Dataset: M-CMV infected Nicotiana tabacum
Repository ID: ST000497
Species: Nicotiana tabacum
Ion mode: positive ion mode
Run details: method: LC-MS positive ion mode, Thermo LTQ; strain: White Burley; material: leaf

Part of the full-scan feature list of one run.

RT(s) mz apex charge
37 320.9 2.0e5 1
37 404.8 1.5e5 1
37 488.7 1.4e5 1
37 572.7 7.9e4 1
37 84.9 1.6e5 -
37 292.3 8.5e4 -
38 206.9 9.5e5 1
38 374.7 4.9e5 1
38 542.7 4.6e5 1
38 458.7 3.2e5 1
38 544.7 2.2e5 1
38 626.6 2.2e5 1
38 376.7 1.8e5 1
38 460.8 1.4e5 1
38 710.6 1.3e5 1
38 628.7 1.2e5 1
38 794.4 9.2e4 1
38 548.8 9.2e4 1
38 716.7 8.3e4 1
38 464.8 8.2e4 -
38 712.6 7.4e4 1
38 168.8 1.4e6 -
38 290.9 9.0e5 -
38 293.0 2.9e5 1
38 796.5 8.2e4 1
39 280.9 2.0e5 -
39 112.9 1.8e5 1
39 532.7 1.2e5 -
39 448.8 1.2e5 -
39 282.9 1.1e5 -
39 114.9 7.9e4 -
39 618.7 7.8e4 1
39 170.9 2.9e5 -
39 252.9 1.3e5 -
39 175.1 1.1e5 -
39 219.1 1.0e5 -
39 133.0 1.1e6 -
39 225.1 1.0e6 1
39 185.1 3.1e5 -
39 89.9 2.8e5 -
